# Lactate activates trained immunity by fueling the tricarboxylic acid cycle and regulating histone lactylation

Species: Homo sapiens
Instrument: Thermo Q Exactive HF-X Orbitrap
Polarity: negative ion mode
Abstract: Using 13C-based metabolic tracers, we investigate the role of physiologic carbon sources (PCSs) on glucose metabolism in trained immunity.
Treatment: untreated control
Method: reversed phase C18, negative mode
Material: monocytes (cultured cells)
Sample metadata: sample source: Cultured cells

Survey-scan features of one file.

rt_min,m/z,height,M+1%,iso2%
7.91,356.155,5.1e3,-,-
7.91,381.266,4.4e3,-,-
7.93,357.208,3.1e4,22,-
7.93,282.117,2.2e4,16,-
7.93,200.990,1.5e4,-,-
7.93,357.265,1.0e4,25,-
7.93,187.861,7.4e3,-,-
7.93,373.046,5.6e3,-,-
7.93,194.083,5.6e3,-,-
7.93,210.078,5.3e3,-,-
7.94,160.843,3.9e4,-,-
7.94,272.169,5.5e3,-,-
7.94,233.119,4.4e3,-,-
7.95,162.840,3.7e4,-,-
7.95,164.837,1.2e4,-,-
7.95,258.117,9.6e3,-,-
7.96,378.238,4.5e4,8,-
7.96,373.203,3.5e4,-,-
7.96,371.173,1.2e4,16,-
7.96,235.084,9.8e3,-,-
7.96,315.197,7.1e3,-,-
7.96,189.859,5.0e3,-,-
7.96,212.970,4.4e3,-,-
7.97,379.250,5.2e4,26,-
7.97,347.200,4.2e4,19,-
7.97,305.176,2.4e4,-,-
7.97,200.990,1.5e4,-,-
7.97,351.182,6.4e3,-,-
7.97,297.208,5.8e3,-,-
7.97,159.030,5.7e3,-,-
7.99,349.197,1.2e4,17,-
7.99,303.161,6.2e3,-,-
7.99,259.171,6.2e3,-,-
7.99,369.182,5.1e3,-,-
7.99,205.160,4.8e3,-,-
7.99,306.180,4.7e3,-,-
8.00,379.211,4.0e4,18,-
8.00,301.122,2.1e4,15,-
8.00,355.231,9.5e3,18,-
8.00,317.138,6.5e3,-,-
